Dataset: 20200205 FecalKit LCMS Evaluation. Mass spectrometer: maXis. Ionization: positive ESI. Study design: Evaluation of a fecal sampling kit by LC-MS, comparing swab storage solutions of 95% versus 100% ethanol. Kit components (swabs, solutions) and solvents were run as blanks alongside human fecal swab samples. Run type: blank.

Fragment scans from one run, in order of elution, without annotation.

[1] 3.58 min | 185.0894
163.0936 [1000]
145.0820 [557]
98.9431 [320]
84.9294 [188]
146.0885 [182]
135.0587 [152]
125.9435 [147]
89.0115 [144]
162.9617 [135]
143.0709 [126]
161.9492 [120]
140.9451 [114]
99.0315 [106]
141.9338 [103]

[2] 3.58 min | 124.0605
124.0615 [1000]
84.9276 [211]
99.9196 [167]
113.9382 [101]
113.9250 [89]
83.0309 [82]
116.9232 [82]
115.9414 [66]
121.9920 [48]
115.9161 [43]

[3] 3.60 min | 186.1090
163.0930 [1000]
145.0799 [675]
163.9204 [206]
84.9269 [149]
78.9913 [108]
128.0710 [105]
128.9267 [103]
181.1035 [92]
143.9708 [78]
161.9802 [73]
180.9575 [70]
157.9772 [68]
145.9027 [67]
141.9337 [62]

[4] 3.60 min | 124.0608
124.0604 [1000]
84.9279 [157]
99.9173 [100]
81.9069 [60]
97.0306 [56]
102.9411 [50]

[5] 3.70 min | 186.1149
163.0939 [1000]
145.0838 [426]
99.0328 [351]
84.9282 [281]
181.1035 [268]
118.9197 [156]
74.9937 [151]
183.0240 [146]
121.9772 [130]
147.0683 [120]
80.9166 [114]
115.9113 [104]
124.9630 [101]
167.9801 [94]

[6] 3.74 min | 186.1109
163.0933 [1000]
145.0801 [716]
127.0671 [404]
186.1101 [220]
143.9719 [209]
84.9298 [200]
74.9921 [173]
145.9118 [123]
163.9158 [112]
162.9846 [107]
181.1074 [107]
164.0919 [105]
165.0880 [93]
145.9302 [89]

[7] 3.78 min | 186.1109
163.0926 [1000]
145.0814 [427]
127.0686 [388]
186.1102 [208]
181.1059 [136]
84.9299 [86]
145.9045 [78]
146.0782 [78]
107.0239 [62]
143.9730 [61]
114.9476 [56]
117.0490 [56]
128.9236 [50]
144.9854 [45]

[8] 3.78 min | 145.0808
103.9812 [1000]
121.9924 [676]
121.9404 [170]
97.9567 [155]
133.0329 [155]
132.8726 [137]
87.0147 [134]
84.9326 [128]
145.0792 [95]
76.9753 [89]
123.9857 [77]

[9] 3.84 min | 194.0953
194.0986 [1000]
151.9292 [134]
156.0430 [129]
152.9387 [105]
135.0182 [96]
117.9725 [72]
138.0386 [72]
170.9635 [65]
156.9961 [61]
179.0795 [57]
171.0103 [56]
158.9729 [54]
130.9778 [53]
80.9169 [50]

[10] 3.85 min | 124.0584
124.0619 [1000]
99.9183 [128]
113.9378 [118]
114.9375 [93]
84.9282 [89]
105.9774 [55]
83.0277 [53]
78.0020 [50]
98.9144 [35]

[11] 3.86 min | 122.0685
122.0707 [1000]
113.9364 [333]
99.9191 [177]
93.0411 [51]
98.9215 [42]
80.9072 [35]

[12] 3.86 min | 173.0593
131.9780 [1000]
149.9889 [609]
131.9058 [464]
90.8730 [122]
111.9396 [97]
126.9601 [92]
92.8710 [76]
128.9589 [76]
143.8494 [63]
130.9050 [61]
157.8280 [59]
110.9111 [57]
133.9013 [57]
153.9348 [57]

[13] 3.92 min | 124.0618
124.0608 [1000]
84.9274 [158]
105.8522 [84]
114.0035 [81]
113.9446 [75]
97.8992 [57]

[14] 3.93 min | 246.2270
246.2259 [1000]
124.0623 [355]
204.8911 [91]
138.9876 [87]
199.1185 [83]
177.9490 [76]
150.9881 [73]
205.0642 [71]
168.9449 [66]
203.0047 [66]
175.9950 [64]
157.0091 [62]
228.2200 [62]
222.8875 [60]

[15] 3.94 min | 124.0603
124.0604 [1000]
104.0277 [107]
95.0564 [97]
83.0278 [90]
113.9381 [78]
115.9396 [67]
115.9186 [65]
105.9737 [55]

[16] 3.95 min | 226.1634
226.1643 [1000]
143.9707 [187]
198.1684 [172]
181.1552 [170]
204.0082 [147]
114.9281 [138]
143.9030 [126]
160.9633 [121]
123.0524 [115]
169.0628 [112]
196.9130 [112]
83.0544 [109]
155.0197 [103]
218.8768 [103]

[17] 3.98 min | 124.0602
124.0615 [1000]
83.0289 [144]
99.9194 [139]
100.9184 [91]
117.9310 [91]
114.9344 [84]
81.9041 [66]
113.9332 [59]

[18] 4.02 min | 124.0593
124.0623 [1000]
113.9373 [92]
81.9055 [56]
112.9993 [43]
83.0283 [42]
84.9319 [29]
109.9155 [27]

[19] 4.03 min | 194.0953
194.0989 [1000]
135.0190 [134]
136.0226 [126]
84.9321 [94]
140.0570 [78]
135.0559 [67]
134.0789 [65]
123.0133 [63]
115.0221 [58]
151.9280 [56]
141.9482 [54]
148.9872 [54]
130.9768 [49]
136.0004 [47]

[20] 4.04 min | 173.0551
131.9777 [1000]
131.9028 [359]
87.9819 [149]
149.9932 [133]
132.9078 [107]
130.8620 [100]
115.9290 [84]
103.9818 [82]
166.9801 [77]
131.0131 [72]
132.8635 [72]
89.8781 [65]
98.9438 [65]
155.1166 [58]

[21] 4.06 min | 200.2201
200.2205 [1000]
84.9302 [98]
137.0708 [83]
140.9319 [71]
158.9566 [71]
182.9428 [68]
190.9453 [60]
128.9250 [52]
176.9883 [50]
157.0751 [48]
158.9791 [46]
152.0151 [39]
186.9104 [31]

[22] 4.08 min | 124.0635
124.0619 [1000]
99.9194 [129]
113.9360 [111]
84.9285 [81]
101.9207 [58]
114.9355 [53]
103.9783 [50]
109.9175 [50]

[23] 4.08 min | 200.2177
200.2173 [1000]
117.9292 [218]
84.9287 [147]
158.9416 [145]
141.9863 [85]
135.9230 [81]
158.0199 [77]
141.9366 [75]
176.9408 [73]
128.9255 [71]
115.9317 [58]
123.0518 [54]

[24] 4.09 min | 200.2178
200.2200 [1000]
158.9406 [137]
181.9667 [88]
156.9969 [85]
114.9488 [68]
142.9203 [68]
147.9756 [68]
188.9385 [64]
123.0940 [63]
182.9375 [63]
117.9348 [61]
144.0402 [61]
145.9153 [61]
109.0354 [59]

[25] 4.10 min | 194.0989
194.0977 [1000]
135.0215 [264]
167.0041 [139]
160.9604 [89]
99.9605 [87]
132.9831 [84]
157.1535 [80]
163.0192 [73]
105.9525 [71]
151.9255 [67]
134.8743 [65]
97.0360 [63]
155.0154 [61]
102.9405 [59]

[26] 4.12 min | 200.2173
200.2187 [1000]
115.9543 [194]
97.0362 [180]
91.9884 [129]
130.0187 [121]
180.8907 [110]
135.9389 [108]
154.0548 [105]
138.9391 [99]
115.0484 [97]
176.9346 [97]
91.0195 [94]
155.0398 [94]
117.9267 [91]

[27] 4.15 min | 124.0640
124.0611 [1000]
84.9262 [132]
113.9396 [93]
83.0266 [73]
90.9177 [69]
113.9198 [62]
81.9060 [50]
115.9151 [35]

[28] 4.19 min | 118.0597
118.0603 [1000]
76.8972 [115]
103.8956 [31]

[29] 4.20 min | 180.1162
180.1187 [1000]
158.9498 [120]
177.0680 [91]
123.0569 [82]
157.0137 [82]
123.0927 [78]
156.0105 [76]
137.0746 [74]
157.9741 [74]
146.0546 [69]
98.9452 [61]
150.8710 [61]
168.9769 [59]
108.9977 [57]

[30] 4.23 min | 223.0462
223.0482 [1000]
207.0142 [921]
190.9823 [327]
208.0119 [308]
208.9964 [232]
191.9797 [71]
188.9352 [70]
192.9793 [68]
125.9116 [62]
141.9279 [61]
167.9693 [61]
93.0044 [60]
122.0674 [57]
131.0082 [57]

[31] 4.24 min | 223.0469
223.0469 [1000]
207.0151 [769]
190.9847 [224]
208.0136 [186]
140.9386 [152]
208.9983 [110]
199.9751 [95]
194.2285 [94]
163.0509 [75]
195.0784 [67]
100.9635 [63]
131.9494 [63]
200.9541 [61]
212.0845 [60]

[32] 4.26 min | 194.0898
135.0187 [1000]
84.9293 [600]
130.9745 [533]
160.0391 [526]
188.9550 [407]
152.9524 [400]
181.0737 [378]
177.1076 [370]
171.0442 [341]
131.9444 [333]
178.9665 [311]
76.9384 [289]
152.0755 [289]
171.9248 [289]

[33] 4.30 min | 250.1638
250.1635 [1000]
191.0056 [111]
156.9706 [106]
192.9258 [106]
166.9550 [94]
241.8865 [94]
125.0555 [89]
126.0227 [89]
152.9557 [87]
205.1136 [87]
227.9361 [82]
123.9595 [77]
147.0961 [77]
210.0240 [67]

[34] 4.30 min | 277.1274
277.1266 [1000]
211.9710 [202]
152.9309 [152]
121.0728 [150]
84.9274 [134]
149.9677 [134]
206.8448 [119]
248.9269 [95]
159.9332 [93]
243.9544 [93]
164.9971 [91]
237.0259 [91]
213.1925 [87]
170.9362 [83]

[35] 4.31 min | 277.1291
277.1310 [1000]
196.8374 [148]
271.9196 [125]
268.8954 [121]
235.9496 [109]
198.9363 [99]
191.0125 [89]
248.1100 [89]
211.9667 [87]
213.0643 [87]
149.0350 [75]
175.0520 [75]
194.8428 [73]
241.9723 [71]

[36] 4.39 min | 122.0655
113.9357 [1000]
99.9192 [791]
83.9850 [340]
105.0413 [257]
81.0383 [236]
81.9069 [222]
112.9395 [180]
92.8705 [146]

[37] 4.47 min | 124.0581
124.0604 [1000]
113.9368 [143]
84.9277 [98]
100.9168 [61]
116.9424 [50]
99.9211 [36]

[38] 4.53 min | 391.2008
391.2029 [1000]
348.9998 [458]
360.0011 [245]
312.3516 [173]
205.9405 [157]
217.8494 [157]
304.0851 [154]
115.0491 [150]
301.0088 [147]
304.9994 [147]
363.1237 [144]
154.9962 [137]
263.3219 [137]
322.9172 [137]

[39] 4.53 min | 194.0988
194.0975 [1000]
135.0219 [207]
84.9259 [168]
136.0223 [101]
179.9718 [82]
169.9690 [73]
118.9667 [71]
129.9403 [71]
136.0856 [67]
144.9847 [67]
133.9432 [65]
134.9362 [65]
148.9898 [52]
122.9444 [47]

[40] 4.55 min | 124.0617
124.0605 [1000]
84.9302 [141]
115.9367 [94]
113.9355 [92]
109.9218 [66]
91.9170 [65]
114.9430 [54]
90.9139 [41]
99.9197 [41]

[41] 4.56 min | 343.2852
240.2150 [1000]
241.2154 [289]
343.2870 [128]
174.8947 [68]
138.9884 [67]
317.3701 [62]
197.9271 [61]
307.0369 [58]
187.0157 [57]
285.8512 [54]
326.2433 [54]
98.9553 [53]
259.9147 [53]
83.9774 [49]

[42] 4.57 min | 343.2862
240.2171 [1000]
241.2201 [225]
343.2830 [202]
325.2462 [107]
174.9950 [95]
81.0368 [92]
289.1193 [86]
157.0009 [80]
171.0628 [80]
255.0938 [76]
266.9261 [76]
303.9641 [74]
98.0389 [73]
182.0736 [73]

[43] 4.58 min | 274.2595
274.2605 [1000]
228.9464 [101]
210.9271 [86]
212.9995 [74]
240.9144 [71]
115.9769 [62]
230.9590 [62]
99.9580 [61]
261.2563 [61]
98.0324 [59]
145.0395 [58]
212.0913 [58]
194.9811 [52]
238.2556 [52]

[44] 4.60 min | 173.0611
131.9792 [1000]
131.9068 [523]
173.0584 [222]
149.9923 [211]
149.9197 [207]
84.9285 [175]
121.9906 [158]
87.9854 [150]
125.9569 [78]
100.9639 [76]
156.8918 [76]
146.0010 [74]
143.9748 [68]
130.0633 [67]

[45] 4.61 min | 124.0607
124.0614 [1000]
113.9376 [131]
83.0273 [64]
82.0409 [46]
114.9343 [45]
109.9183 [37]
116.9442 [24]

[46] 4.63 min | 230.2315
230.2339 [1000]
185.9954 [117]
226.9608 [97]
127.0491 [89]
179.0232 [87]
187.0821 [86]
163.0370 [84]
196.0927 [84]
183.9982 [82]
169.9913 [80]
226.9829 [73]
149.1069 [69]
84.9258 [64]
160.9669 [64]

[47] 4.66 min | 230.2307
230.2323 [1000]
193.1046 [104]
148.0607 [79]
203.0397 [73]
110.9834 [65]
210.9088 [56]
201.0951 [55]
220.8942 [48]
205.9487 [46]
97.0708 [45]
85.0324 [44]
189.9717 [41]
132.8539 [38]
189.9491 [38]

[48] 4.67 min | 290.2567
290.2582 [1000]
90.9466 [225]
269.0909 [116]
219.9782 [99]
244.0106 [97]
169.0772 [85]
133.9427 [78]
143.9672 [78]
234.9523 [75]
200.8564 [73]
215.0442 [73]
198.0301 [69]
242.2250 [69]
248.9395 [69]

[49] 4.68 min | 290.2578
290.2573 [1000]
242.2338 [324]
213.9103 [144]
254.0637 [118]
243.0078 [116]
187.0903 [105]
234.8843 [101]
116.0558 [88]
118.0608 [85]
260.1700 [81]
154.9585 [79]
285.9209 [77]
266.9093 [74]
270.0072 [74]

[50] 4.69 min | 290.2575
290.2587 [1000]
242.2320 [243]
84.9263 [71]
244.9193 [67]
220.9216 [66]
216.9085 [61]
277.7146 [61]
283.8919 [59]
107.0584 [57]
183.0452 [55]
268.0876 [54]
233.0487 [53]
138.9794 [51]
245.8881 [50]

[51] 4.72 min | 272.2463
272.2430 [1000]
140.9340 [281]
157.1410 [221]
84.0118 [164]
214.9941 [157]
254.2325 [149]
116.9573 [139]
217.9091 [139]
137.9697 [132]
229.9949 [128]
188.9003 [125]
218.9302 [125]
204.9059 [114]
212.0139 [114]

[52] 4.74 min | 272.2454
254.2358 [1000]
272.2447 [715]
172.0609 [482]
178.9620 [328]
84.9294 [321]
86.0293 [321]
123.0155 [314]
135.0908 [314]
258.8434 [314]
254.8486 [307]
101.0293 [299]
138.9801 [299]
188.9830 [299]
254.3063 [292]

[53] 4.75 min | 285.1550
285.1559 [1000]
237.1346 [130]
160.8935 [106]
204.1547 [106]
279.9293 [101]
195.0819 [98]
256.9811 [98]
213.0108 [96]
266.1884 [93]
240.9829 [91]
188.9449 [88]
194.0236 [88]
246.9450 [88]
159.0954 [86]

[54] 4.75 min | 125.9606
84.9287 [1000]
102.9460 [101]
112.9420 [60]
121.9945 [53]

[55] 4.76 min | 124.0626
124.0617 [1000]
84.9281 [127]
113.9339 [56]
116.9436 [42]
77.0045 [39]
81.0410 [39]
82.9100 [31]
83.0290 [31]
81.9058 [30]
109.9243 [18]

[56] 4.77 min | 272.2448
130.9769 [1000]
272.2437 [990]
204.9183 [929]
254.2306 [796]
119.0646 [602]
197.0674 [551]
237.9585 [500]
232.9161 [428]
183.0167 [408]
155.8822 [398]
253.1289 [398]
102.0314 [388]
244.9009 [388]
215.0414 [357]

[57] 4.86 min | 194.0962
194.0992 [1000]
135.0213 [333]
170.9389 [139]
170.9883 [132]
163.0739 [125]
181.9733 [123]
116.9368 [106]
151.9532 [106]
164.9224 [106]
188.9426 [99]
152.9615 [97]
175.1010 [92]
111.9789 [90]
121.0748 [87]

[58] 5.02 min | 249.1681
249.1669 [1000]
146.9141 [136]
169.0285 [136]
107.9406 [131]
137.8654 [128]
219.0545 [128]
125.0639 [122]
130.9762 [119]
160.0217 [119]
204.9725 [119]
240.0759 [116]
84.9280 [108]
173.0775 [105]
219.8752 [102]

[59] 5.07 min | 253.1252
253.1267 [1000]
211.1205 [158]
249.0746 [125]
115.0458 [117]
197.0892 [117]
229.0261 [115]
165.8371 [102]
230.9083 [102]
87.0141 [99]
238.0140 [99]
248.9377 [92]
97.0474 [86]
173.9745 [86]
192.0663 [86]

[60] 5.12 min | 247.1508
124.0602 [1000]
234.9155 [146]
138.9837 [138]
189.0887 [135]
188.8893 [126]
204.9103 [126]
165.0203 [112]
135.0269 [107]
226.0072 [101]
176.0281 [98]
148.0660 [90]
200.8922 [90]
186.8073 [87]
95.0217 [84]

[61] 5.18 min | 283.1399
283.1393 [1000]
253.1289 [250]
191.9157 [167]
95.0205 [157]
213.8813 [157]
101.0300 [151]
254.8314 [147]
101.0657 [131]
173.9894 [131]
115.0165 [128]
191.1617 [128]
211.0981 [125]
227.9684 [125]
229.8317 [125]

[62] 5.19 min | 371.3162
268.2513 [1000]
348.9915 [928]
195.0465 [389]
326.9801 [281]
250.8601 [275]
295.1745 [275]
350.9953 [263]
120.9534 [258]
192.9010 [258]
271.9301 [245]
333.0612 [234]
333.9391 [234]
355.9306 [234]
308.8295 [228]

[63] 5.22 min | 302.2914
302.2947 [1000]
266.9138 [168]
213.9962 [136]
256.8062 [136]
271.9150 [136]
283.8947 [134]
224.8932 [128]
273.0465 [128]
221.0780 [120]
228.0782 [120]
281.2988 [118]
97.0348 [112]
141.0376 [107]
243.1608 [107]

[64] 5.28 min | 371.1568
371.1589 [1000]
338.9958 [547]
360.1721 [381]
190.0556 [367]
127.0087 [353]
323.1691 [317]
349.0039 [317]
314.0706 [288]
337.9939 [288]
82.9118 [281]
353.9538 [281]
268.2581 [273]
309.1593 [273]
188.8930 [266]

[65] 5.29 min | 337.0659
337.0632 [1000]
330.9065 [263]
312.8940 [219]
335.2180 [198]
335.1357 [192]
335.1804 [172]
260.9690 [166]
166.9167 [151]
141.0720 [148]
257.9968 [148]
183.0761 [142]
163.0497 [130]
252.8375 [127]
319.1852 [127]

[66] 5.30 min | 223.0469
207.0143 [1000]
223.0487 [579]
84.9285 [267]
190.9825 [221]
208.0145 [180]
191.9866 [167]
199.9814 [155]
208.9983 [132]
139.9394 [104]
187.9052 [104]
198.9516 [104]
133.0050 [99]
195.0451 [99]
209.9917 [99]

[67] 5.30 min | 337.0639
337.0666 [1000]
206.0018 [146]
229.0927 [131]
163.9919 [128]
171.0206 [128]
179.9593 [120]
247.0331 [115]
218.9966 [103]
227.8279 [97]
302.8025 [97]
170.9244 [95]
321.0615 [95]
301.9895 [92]
324.0868 [92]

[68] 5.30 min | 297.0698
192.9556 [1000]
281.0389 [657]
283.0148 [569]
232.9097 [539]
226.0212 [520]
268.8529 [500]
159.0991 [471]
295.1336 [461]
267.9809 [451]
114.9847 [431]
172.0325 [431]
275.9976 [412]
230.9739 [392]
274.9150 [392]

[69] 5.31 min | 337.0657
337.0636 [1000]
335.1698 [137]
314.8643 [109]
335.2069 [79]
295.1812 [75]
313.0934 [69]
259.0888 [66]
192.0724 [61]
201.0286 [61]
234.8898 [59]
229.0919 [55]
248.9716 [54]
275.1013 [54]
131.0610 [51]

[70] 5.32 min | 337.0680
337.0645 [1000]
308.1148 [145]
198.9216 [133]
278.9875 [133]
311.1773 [130]
188.9387 [127]
295.8914 [119]
335.1399 [113]
186.9653 [110]
234.8207 [108]
335.2204 [108]
287.0721 [105]
143.0836 [102]
294.8841 [102]

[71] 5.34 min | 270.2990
270.3001 [1000]
84.9314 [222]
174.0045 [185]
211.9862 [178]
123.0554 [165]
195.0874 [162]
166.9673 [148]
103.1015 [141]
225.1695 [141]
186.2041 [138]
225.0212 [138]
248.8852 [138]
222.9949 [135]
229.9734 [135]

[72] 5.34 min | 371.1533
371.1528 [1000]
338.9881 [352]
340.0237 [212]
340.9926 [201]
271.9156 [176]
268.2532 [168]
331.1874 [168]
151.0586 [161]
328.1524 [157]
293.2130 [154]
312.2631 [150]
334.8467 [150]
123.0607 [146]
331.0803 [146]

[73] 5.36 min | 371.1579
371.1573 [1000]
268.2466 [144]
305.2271 [144]
334.7361 [134]
186.0147 [130]
326.0497 [125]
287.3159 [113]
353.9502 [104]
355.3000 [101]
133.9276 [97]
334.2296 [92]
241.9259 [87]
294.2064 [85]
369.1373 [83]

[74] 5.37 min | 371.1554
371.1554 [1000]
369.1843 [181]
338.9984 [159]
369.2620 [157]
348.9471 [104]
248.8786 [102]
293.1795 [102]
324.9794 [102]
195.9378 [97]
139.0507 [93]
361.0742 [93]
271.9849 [91]
234.9010 [89]
180.9725 [86]

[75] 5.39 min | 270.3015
270.3026 [1000]
157.0891 [107]
180.9727 [79]
231.1210 [71]
254.1597 [60]
98.9578 [59]
232.0836 [59]
221.0820 [57]
255.2335 [56]
81.9278 [51]
138.9837 [50]
254.2357 [50]
188.9017 [47]
236.0266 [47]

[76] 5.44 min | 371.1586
371.1542 [1000]
348.6891 [133]
341.8793 [130]
133.0812 [119]
348.9932 [104]
324.9120 [102]
248.2288 [95]
322.1128 [93]
307.9798 [90]
325.9064 [83]
203.0287 [81]
232.8409 [81]
369.3081 [78]
147.0509 [76]

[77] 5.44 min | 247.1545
124.0606 [1000]
247.1556 [152]
148.9999 [143]
206.9291 [134]
194.1141 [125]
245.1302 [122]
118.8930 [113]
137.0724 [110]
184.9364 [110]
191.0182 [110]
194.8365 [107]
125.0620 [99]
166.9596 [99]
176.9852 [99]

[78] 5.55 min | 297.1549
297.1552 [1000]
235.1542 [105]
123.0552 [99]
295.2097 [99]
213.8340 [92]
158.8998 [85]
265.1380 [75]
250.0616 [67]
195.0842 [63]
168.0297 [57]
263.9528 [57]
181.0027 [56]
239.1203 [54]
80.9143 [50]

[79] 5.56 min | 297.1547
297.1552 [1000]
101.9636 [109]
282.9685 [109]
264.9094 [98]
253.8900 [94]
254.9831 [90]
217.0258 [84]
279.1463 [84]
257.2325 [83]
292.9049 [79]
108.9999 [77]
121.0749 [75]
206.9593 [75]
250.9260 [75]

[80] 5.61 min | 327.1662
327.1687 [1000]
325.1450 [185]
297.1550 [164]
76.9711 [161]
286.9315 [155]
267.0673 [152]
185.0122 [135]
160.0640 [129]
239.0425 [129]
117.0415 [126]
273.9990 [123]
201.0625 [111]
280.9004 [111]
318.9865 [111]

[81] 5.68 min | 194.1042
135.0214 [1000]
133.9451 [800]
158.9719 [720]
134.9170 [700]
89.0323 [680]
151.9648 [500]
171.9764 [470]
153.9836 [450]
177.0288 [450]
137.0045 [440]
108.0028 [420]
173.0552 [400]
177.9956 [400]
118.9833 [370]

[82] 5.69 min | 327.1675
327.1663 [1000]
179.1208 [135]
196.9037 [130]
206.8808 [127]
164.0185 [115]
294.0782 [109]
187.0617 [104]
228.9053 [102]
188.9448 [99]
231.9835 [99]
86.0761 [97]
254.0578 [97]
76.9726 [92]
297.0209 [92]

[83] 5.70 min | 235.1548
235.1527 [1000]
229.9825 [124]
179.0870 [122]
222.0562 [112]
212.8103 [98]
115.0123 [96]
161.0337 [96]
143.9255 [94]
193.9574 [90]
211.9877 [90]
212.9366 [88]
84.9270 [81]
97.9598 [75]
165.9750 [67]

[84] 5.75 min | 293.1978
293.1969 [1000]
241.0242 [160]
84.9291 [158]
103.0117 [135]
211.9133 [126]
123.0144 [120]
280.2242 [115]
291.2151 [115]
272.0531 [109]
278.9012 [103]
116.9344 [100]
193.1004 [100]
220.0300 [100]
253.8382 [97]

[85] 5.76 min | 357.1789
357.1787 [1000]
327.1735 [114]
206.9119 [82]
319.3910 [80]
244.1057 [70]
282.1243 [70]
300.8968 [64]
130.0595 [58]
188.8970 [58]
125.1086 [57]
257.7914 [57]
218.9405 [54]
334.8436 [54]
340.2464 [54]

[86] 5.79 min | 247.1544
124.0619 [1000]
206.1219 [315]
165.0918 [203]
185.1110 [178]
207.0111 [153]
148.8735 [134]
224.9133 [134]
166.9590 [131]
178.9144 [128]
203.1236 [128]
114.8937 [125]
236.0718 [125]
203.9446 [122]
213.1339 [122]

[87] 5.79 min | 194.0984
194.0986 [1000]
135.0188 [155]
166.0749 [103]
147.9988 [80]
170.0844 [78]
151.9643 [75]
181.0479 [75]
130.9727 [71]
89.0312 [68]
84.9278 [66]
97.9612 [66]
157.0085 [66]
133.9433 [62]
169.9312 [60]

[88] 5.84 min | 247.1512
124.0599 [1000]
247.1542 [153]
165.0904 [111]
123.0892 [85]
221.1323 [83]
211.9214 [80]
156.0379 [78]
166.9520 [75]
233.0203 [75]
206.8620 [73]
231.9682 [73]
114.9770 [69]
219.0690 [69]
212.1189 [66]

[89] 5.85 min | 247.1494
124.0604 [1000]
247.1514 [307]
148.0633 [187]
212.1236 [187]
212.8546 [149]
245.1427 [141]
203.1182 [138]
114.9391 [132]
184.9158 [129]
194.1090 [126]
218.9228 [124]
152.8779 [118]
217.0854 [115]
129.0419 [112]

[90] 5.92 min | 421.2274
421.2266 [1000]
146.9585 [243]
196.8348 [162]
260.9227 [155]
321.1432 [155]
357.9760 [155]
160.9797 [149]
163.0546 [149]
203.0257 [142]
320.8697 [142]
246.8632 [136]
156.0206 [133]
321.1202 [133]
220.0299 [129]

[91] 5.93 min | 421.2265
421.2274 [1000]
257.2200 [222]
221.0463 [161]
379.3727 [158]
239.8868 [152]
378.9554 [152]
265.0873 [136]
205.8525 [130]
300.8744 [123]
343.8471 [120]
107.0587 [117]
152.9972 [117]
185.1907 [117]
249.1429 [117]
